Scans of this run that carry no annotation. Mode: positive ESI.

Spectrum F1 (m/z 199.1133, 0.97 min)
110.0710	1.000
86.0953	0.172
166.0627	0.073
153.1020	0.065
181.1095	0.060
111.0761	0.057
178.1315	0.053
138.0671	0.044
83.0587	0.043
128.9507	0.042

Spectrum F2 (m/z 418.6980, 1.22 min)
203.1023	1.000
187.1081	0.291
204.1048	0.133
84.0799	0.112
211.1061	0.104
239.1030	0.081
179.1164	0.079
354.1288	0.078
127.0885	0.066
157.1017	0.045
246.1333	0.043
129.1006	0.042
136.0623	0.042
355.1292	0.041
155.0822	0.041

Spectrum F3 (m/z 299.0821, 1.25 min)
136.0616	1.000
234.1139	0.222
262.1076	0.112
280.1192	0.086
137.0659	0.064
120.0797	0.062
97.0289	0.058
281.1187	0.043
198.0922	0.041

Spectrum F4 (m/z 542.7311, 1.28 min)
187.1091	1.000
357.1840	0.803
285.1187	0.482
244.1298	0.454
300.1230	0.416
86.0601	0.383
171.0747	0.338
187.0748	0.334
443.2034	0.270
358.1832	0.241
258.1100	0.234
285.1907	0.226
227.1114	0.224
102.0569	0.215
217.1187	0.208
141.0688	0.184
156.0844	0.177
272.1053	0.175
398.1775	0.166
257.1231	0.159
339.1670	0.159
136.0592	0.155
271.1058	0.155
268.1406	0.150
130.0895	0.148
299.1360	0.146
415.1847	0.146
428.1826	0.146
471.1863	0.146
226.1554	0.139
159.0780	0.137
410.1615	0.135
540.2261	0.133
400.1790	0.130
476.9176	0.130
316.1957	0.126

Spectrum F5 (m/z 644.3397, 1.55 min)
644.3398	1.000
457.2081	0.175
300.1195	0.097
175.1211	0.091
114.1031	0.077
596.2853	0.059
498.6826	0.056
143.0811	0.055
464.8785	0.054
413.2073	0.053
418.0043	0.051
286.0895	0.049
287.1361	0.048
420.1695	0.048
459.2243	0.048
202.0776	0.047
159.0792	0.046
414.1862	0.046
141.1068	0.045
214.0908	0.045
508.6043	0.045
345.1733	0.044
385.1361	0.043
559.0378	0.043
301.1477	0.043
452.2118	0.042
129.1081	0.041
226.1329	0.041
277.1175	0.041
325.1874	0.041
356.1998	0.041
198.1187	0.040
228.0999	0.040
285.1679	0.040
297.1443	0.040
398.2152	0.040

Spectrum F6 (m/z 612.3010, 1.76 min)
454.2299	1.000
455.2417	0.490
357.1800	0.421
612.2996	0.413
426.1966	0.334
187.1080	0.322
268.1308	0.233
511.2531	0.198
189.0870	0.166
258.1435	0.158
369.1760	0.154
383.1867	0.152
159.0767	0.150
254.1115	0.146
358.1776	0.144
408.1861	0.144
409.1153	0.144
142.0515	0.142
439.2254	0.140
325.1481	0.138
394.1890	0.136
294.1310	0.132
428.1049	0.130
486.1448	0.128
273.1254	0.121
269.0338	0.117
434.1995	0.117
548.7502	0.115
229.1175	0.111
189.1118	0.109
326.1629	0.109
409.1934	0.109
423.1774	0.107
155.0780	0.103
171.0732	0.103
212.1258	0.103

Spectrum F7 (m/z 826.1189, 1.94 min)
622.0293	1.000
188.0712	0.324
205.0974	0.136
623.0332	0.132

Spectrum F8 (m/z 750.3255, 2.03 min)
203.1038	1.000
245.0766	0.262
302.1741	0.105
344.1432	0.091
204.1037	0.076
373.1723	0.061
367.1516	0.054
316.1490	0.051
298.1358	0.049
260.1269	0.049
449.0566	0.047
546.2311	0.047
548.2463	0.047
453.1451	0.046
308.1454	0.045
205.1081	0.044
489.2198	0.042
364.1340	0.041
648.2087	0.040

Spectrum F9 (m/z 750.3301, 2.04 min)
203.1033	1.000
245.0753	0.192
188.0676	0.155
204.1078	0.129
528.2307	0.079
302.1741	0.068
344.1527	0.068
546.2478	0.049
227.0721	0.043
679.2987	0.040

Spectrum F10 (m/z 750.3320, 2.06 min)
203.1015	1.000
204.1046	0.266
188.0702	0.261
650.8450	0.185
340.1521	0.183
171.0761	0.175
620.2915	0.169
367.1505	0.144
245.0768	0.136
546.2304	0.133
353.2004	0.100
344.9992	0.099
249.0598	0.091
698.7298	0.089
112.0514	0.088
459.2258	0.086
381.1903	0.083
382.1577	0.083
341.0078	0.081
310.0966	0.079
582.2802	0.078
517.1775	0.076
282.1288	0.075
403.0374	0.073
421.0660	0.073
665.6578	0.073
126.0547	0.071
399.1447	0.071
481.2081	0.071
663.3574	0.071
345.1551	0.070
364.1902	0.070
396.1815	0.070
606.2600	0.070
334.1852	0.068
510.1978	0.068

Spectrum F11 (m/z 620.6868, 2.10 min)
540.0052	1.000
558.0171	0.340
477.9870	0.335
455.9878	0.285
475.9919	0.233
415.9743	0.173
413.9777	0.151
393.9711	0.150
541.0102	0.147
331.9538	0.132
457.9842	0.097
333.9468	0.077
291.9385	0.062
395.9633	0.060
289.9390	0.056
269.9364	0.055
351.9578	0.052
349.9644	0.051

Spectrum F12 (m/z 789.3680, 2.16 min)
217.1181	1.000
555.2396	0.482
573.2501	0.356
603.2955	0.298
369.1782	0.288
472.2177	0.281
387.1944	0.266
268.1267	0.223
199.1056	0.191
537.2343	0.179
556.2502	0.172
585.2825	0.169
379.1560	0.167
377.6870	0.165
462.1828	0.162
511.2100	0.148
384.1872	0.143
183.0484	0.136
284.1290	0.136
557.2370	0.131
789.3663	0.128
404.7065	0.123
628.7654	0.123
197.0572	0.121
422.2111	0.121
483.2070	0.121
520.1912	0.121
187.1059	0.119
341.1578	0.119
361.1812	0.116
423.6900	0.114
115.0855	0.111
209.0844	0.111
348.1671	0.111
395.1562	0.111
475.2273	0.111

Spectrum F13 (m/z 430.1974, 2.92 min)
380.6613	1.000
430.1939	0.604
310.1606	0.287
381.1638	0.259
381.6709	0.200
407.1959	0.139
261.1302	0.117
330.1390	0.110
366.1792	0.109
316.1417	0.103
229.1576	0.098
136.0794	0.093
317.1400	0.081
223.1428	0.080
278.1576	0.074
372.1593	0.074
167.0773	0.072
428.2383	0.072
269.1575	0.070
382.1697	0.068
384.1960	0.068
116.0698	0.063
415.1250	0.059
383.1998	0.057
345.1338	0.056
398.1807	0.055
215.1372	0.054
345.6667	0.054
349.1126	0.054
199.1073	0.053
350.6735	0.052
222.1483	0.051
247.1236	0.051
424.1927	0.050

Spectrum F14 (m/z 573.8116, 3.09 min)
474.7447	1.000
475.2465	0.595
199.1440	0.425
171.1490	0.364
426.7240	0.360
426.2117	0.177
172.1528	0.167
120.0825	0.151
217.1388	0.097
189.1282	0.096
86.0947	0.092
354.1750	0.088
215.1390	0.086
296.1721	0.081
475.7461	0.076
118.0842	0.075
425.7128	0.074
245.1158	0.072
366.1681	0.070
201.1244	0.069
416.2067	0.069
200.1464	0.067
427.2235	0.065
227.1078	0.062
183.1196	0.057
213.1206	0.057
85.0272	0.055
344.1738	0.055
235.1039	0.050
280.9696	0.049
572.0294	0.049
217.0781	0.048
230.1118	0.048
349.1970	0.047
368.6581	0.047
455.8115	0.046

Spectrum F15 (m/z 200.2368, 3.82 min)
200.2355	1.000
113.0410	0.159
81.0387	0.152
89.9458	0.133
174.9758	0.124
128.9495	0.117
176.9821	0.117
168.9517	0.113
188.8468	0.110
165.9930	0.101
112.1115	0.094
132.9745	0.094
181.1100	0.092
91.0548	0.090
105.0311	0.087
158.0666	0.083
159.0905	0.083
116.1436	0.080
84.9599	0.076
115.9767	0.076
140.9575	0.071
92.0209	0.046

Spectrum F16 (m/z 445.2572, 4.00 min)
445.2576	1.000
273.8922	0.144
76.0393	0.120
374.2027	0.113
220.8772	0.111
230.9049	0.111
211.0391	0.093
334.9482	0.091
353.1452	0.091
211.1451	0.089
243.1051	0.089
274.2266	0.089
401.0078	0.089
217.0119	0.087
243.9429	0.084
282.1316	0.084
84.0794	0.082
258.0962	0.076
309.0117	0.076
129.1022	0.067
177.0500	0.062
208.8897	0.062
297.1116	0.062
436.9951	0.062
324.2322	0.058
375.1430	0.058
353.7472	0.047

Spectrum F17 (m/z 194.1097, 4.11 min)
135.0442	1.000
107.0503	0.667
98.0629	0.173
108.0512	0.133
142.0889	0.111
136.0442	0.101
112.0962	0.068
98.9748	0.067
112.0243	0.065
156.0305	0.062
97.9917	0.060
81.0698	0.059
132.8865	0.057
76.9282	0.055
140.9124	0.054
125.0685	0.051
180.1256	0.049
188.9240	0.048
92.9011	0.044
152.9313	0.044

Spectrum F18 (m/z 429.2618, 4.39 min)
429.2576	1.000
270.9436	0.148
246.0711	0.142
313.0991	0.137
84.9610	0.135
347.0200	0.135
286.8471	0.129
255.9247	0.124
140.0684	0.119
198.0896	0.119
222.9639	0.113
160.9237	0.108
222.0714	0.100
334.8605	0.095
314.2217	0.092
97.0468	0.090
253.0822	0.087
337.0436	0.087
398.2168	0.087
158.9636	0.084
277.0781	0.077
381.1325	0.077
169.0488	0.063
175.0334	0.061

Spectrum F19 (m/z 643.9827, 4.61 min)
563.9476	1.000
317.0039	0.949
556.9667	0.898
223.1065	0.865
102.0534	0.830
363.8664	0.797
386.2099	0.797
230.1514	0.780
469.6740	0.763
492.8560	0.763
346.1816	0.729
477.0796	0.695
344.8987	0.678
270.0788	0.661
352.8339	0.661
370.8286	0.661
232.9178	0.644
551.0771	0.644
617.3290	0.610
226.1146	0.576
322.1081	0.576
455.7301	0.560
534.4148	0.542
262.9181	0.525
622.0210	0.441
548.3029	0.407
240.8784	0.390
410.7822	0.390
528.7142	0.339

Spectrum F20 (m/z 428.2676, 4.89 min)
355.2626	1.000
356.2655	0.280
213.1631	0.060
373.2774	0.056
411.2180	0.053
245.1527	0.053
337.2527	0.043
357.2719	0.043
159.1187	0.042

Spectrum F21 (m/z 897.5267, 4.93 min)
489.2333	1.000
490.2383	0.356
491.2346	0.260
453.2602	0.207
431.2772	0.108
492.2276	0.101
80.9478	0.074
861.5383	0.063
454.2651	0.063
432.2746	0.053
229.1170	0.051
465.2501	0.046
877.5057	0.044
355.2638	0.041
493.2258	0.041

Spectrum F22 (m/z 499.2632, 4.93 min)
453.2617	1.000
454.2637	0.278
471.2682	0.118
435.2511	0.112
465.2538	0.091
409.1736	0.083
455.2666	0.078
231.0460	0.040

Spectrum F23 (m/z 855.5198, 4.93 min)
465.2568	1.000
447.2404	0.770
483.2635	0.567
466.2592	0.333
448.2465	0.271
453.2608	0.268
431.2914	0.244
355.2579	0.189
597.8683	0.189
462.2647	0.172
226.1173	0.165
579.3156	0.165
651.3804	0.161
267.1608	0.155
606.2963	0.155
660.9077	0.151
677.2410	0.151
140.0603	0.148
488.2697	0.144
502.1801	0.144
110.0681	0.137
285.1523	0.134
841.5343	0.131
130.1070	0.127
324.1698	0.127
226.9496	0.120
316.1158	0.120
556.5710	0.120
853.5211	0.120
84.0793	0.117
237.1216	0.117
639.3687	0.117
739.1528	0.117
228.1380	0.113
511.2345	0.113
837.1942	0.113

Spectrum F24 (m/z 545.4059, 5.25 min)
545.4024	1.000
311.2248	0.106
303.1382	0.087
437.1938	0.083
296.9048	0.080
216.9246	0.079
182.0907	0.072
415.8592	0.070
430.0343	0.059
297.9434	0.057
258.1890	0.056
385.1971	0.056
528.1787	0.056
385.8168	0.054
222.8778	0.051
280.9820	0.049
448.8354	0.047
244.1282	0.044
386.1713	0.044
344.8398	0.043
80.9516	0.041
453.2649	0.039
521.7310	0.036

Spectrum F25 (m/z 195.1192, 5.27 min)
135.0452	1.000
107.0511	0.220
154.0704	0.106
108.0703	0.081
115.0054	0.065

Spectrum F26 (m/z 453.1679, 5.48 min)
413.2621	1.000
453.1694	0.273
414.2744	0.185
152.0346	0.166
309.9294	0.149
180.9028	0.127
451.0816	0.127
129.1012	0.110
332.2196	0.088
184.9199	0.083
226.9427	0.077
315.0396	0.075
184.8870	0.066
324.8955	0.055

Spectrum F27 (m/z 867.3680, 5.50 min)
453.1672	1.000
454.1699	0.307
455.1685	0.189
90.9758	0.070
437.1946	0.066
296.0845	0.059
736.3684	0.051
674.8790	0.045
128.9565	0.041

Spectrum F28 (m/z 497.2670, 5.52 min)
83.0606	1.000
437.1949	0.910
438.1975	0.598
251.0594	0.198
439.2072	0.173
324.8322	0.163
453.2589	0.163
158.9596	0.127
143.0045	0.115
236.9530	0.112
255.1417	0.107
261.0811	0.107
180.9519	0.105
281.0598	0.098
252.8992	0.095
236.1050	0.093
376.9998	0.093
341.0929	0.088
129.1000	0.085
97.9922	0.081
212.9485	0.078
346.8762	0.078
347.1021	0.078
254.8934	0.076
310.8555	0.066
124.9924	0.063
471.1636	0.063
495.3739	0.063
440.9092	0.054
433.9376	0.051

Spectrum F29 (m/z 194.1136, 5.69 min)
135.0442	1.000
108.0512	0.159
107.0489	0.157
98.0597	0.064
153.0660	0.062
134.0995	0.058
79.0456	0.048
105.0685	0.048
142.9512	0.048
190.9648	0.047
150.1111	0.044
105.0440	0.040

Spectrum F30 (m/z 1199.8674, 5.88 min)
415.2823	1.000
416.2859	0.254
807.5746	0.220
433.2924	0.166
808.5784	0.114
434.2961	0.047

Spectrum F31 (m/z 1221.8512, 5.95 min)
829.5563	1.000
437.2638	0.652
830.5591	0.462
438.2672	0.178
825.5455	0.149
824.5399	0.136
831.5643	0.117
823.5347	0.060

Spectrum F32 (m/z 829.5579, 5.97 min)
437.2647	1.000
438.2673	0.229
437.1930	0.146
415.2842	0.111
438.1966	0.091
436.2819	0.067
829.5494	0.065
455.2693	0.040

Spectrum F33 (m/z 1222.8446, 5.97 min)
829.5565	1.000
437.2639	0.583
830.5553	0.343
438.2680	0.151
831.5637	0.145
827.5424	0.067

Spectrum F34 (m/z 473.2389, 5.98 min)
80.9470	1.000
431.2482	0.554
437.2625	0.547
415.2824	0.436
82.9461	0.236
449.2608	0.236
438.2601	0.186
416.2952	0.157
375.7030	0.155
433.2902	0.134
397.2437	0.130
415.6550	0.122
438.7375	0.116
413.2285	0.103
140.0682	0.101
455.2848	0.101
465.2451	0.083
181.1230	0.078
395.2245	0.076
283.1839	0.074
352.9876	0.068
433.2441	0.068
439.0638	0.068
428.2100	0.066
251.0463	0.062
467.2635	0.054
434.2853	0.045

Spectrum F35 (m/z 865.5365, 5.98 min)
473.2425	1.000
475.2429	0.306
437.2657	0.254
80.9481	0.177
474.2416	0.127
438.2727	0.058
476.2515	0.057
415.2866	0.045

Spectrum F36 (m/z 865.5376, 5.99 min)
473.2409	1.000
437.2683	0.368
475.2397	0.345
474.2481	0.339
80.9480	0.120
476.2422	0.113
438.2680	0.101
432.2495	0.065
439.2635	0.063
449.2661	0.059
82.9445	0.056
473.1820	0.055
641.1882	0.047

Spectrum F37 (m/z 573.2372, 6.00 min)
437.2648	1.000
438.2668	0.319
439.2682	0.137
506.2493	0.116
307.0260	0.112
449.2515	0.108
450.2541	0.099
507.2688	0.099
183.0322	0.097
303.1593	0.097
527.1408	0.091
245.1851	0.089
310.9326	0.089
217.1370	0.085
315.1895	0.085
164.9181	0.081
413.2286	0.079
200.9695	0.077
403.1055	0.077
432.2525	0.077
378.9146	0.070
461.2491	0.070
495.1541	0.070
404.1807	0.068
489.2065	0.068
343.1713	0.066
498.2274	0.066
531.2021	0.066
177.0548	0.064
493.3580	0.062
505.2647	0.062
266.8950	0.054
443.2057	0.050

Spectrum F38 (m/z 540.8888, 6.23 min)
200.9527	1.000
166.0925	0.184
158.9639	0.142
538.2455	0.137
336.9226	0.119
454.1859	0.119
206.9097	0.109
353.1701	0.109
200.8607	0.106
122.9453	0.098
215.0507	0.098
453.2300	0.098
267.1719	0.093
298.9939	0.093
308.2047	0.093
321.2588	0.088
438.1929	0.086
440.1136	0.086
356.8336	0.080
184.8870	0.073
311.1744	0.070
328.9615	0.070
340.2760	0.070
140.9562	0.067
480.1122	0.067
514.8300	0.065
270.9791	0.062
155.0687	0.060
415.2847	0.060
538.3091	0.057
456.2360	0.054
504.3627	0.054
478.2708	0.052

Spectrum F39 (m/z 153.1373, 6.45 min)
153.1388	1.000
125.1076	0.128
97.0775	0.077
110.0359	0.076
96.0850	0.067
126.1098	0.062

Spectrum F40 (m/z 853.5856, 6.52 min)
853.5867	1.000
378.9205	0.251
336.9300	0.243
514.8832	0.206
174.9550	0.198
200.9494	0.156
226.9522	0.144
511.8210	0.128
458.8707	0.111
158.9648	0.109
796.8126	0.109
306.9139	0.107
792.6860	0.099
310.9263	0.093
456.9242	0.093
519.2712	0.093
673.2778	0.091
647.1883	0.089
319.8860	0.084
368.8766	0.084
530.1874	0.082
280.8950	0.078
437.2195	0.078
242.8545	0.076
270.2763	0.076
437.2660	0.076
323.1494	0.074
484.7913	0.072
621.0645	0.072
288.1464	0.070
610.9211	0.070
692.3342	0.070
128.9525	0.068
215.9668	0.068
410.8649	0.068
301.1494	0.066

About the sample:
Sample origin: Bacteroides caccae
Mass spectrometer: maXis
Study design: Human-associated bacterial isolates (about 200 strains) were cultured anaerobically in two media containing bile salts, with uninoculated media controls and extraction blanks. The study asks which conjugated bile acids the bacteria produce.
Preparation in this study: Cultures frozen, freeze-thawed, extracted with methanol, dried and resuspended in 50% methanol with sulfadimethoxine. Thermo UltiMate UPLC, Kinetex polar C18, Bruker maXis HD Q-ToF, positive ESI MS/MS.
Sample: medium: reinforced clostridial medium with bile salts; extract: methanol; time: 72 h anaerobic incubation; material: bacterial culture; method: polar C18 reverse phase, positive ESI, maXis Q-ToF; strain: Bacteroides caccae CL03T12C61
Title: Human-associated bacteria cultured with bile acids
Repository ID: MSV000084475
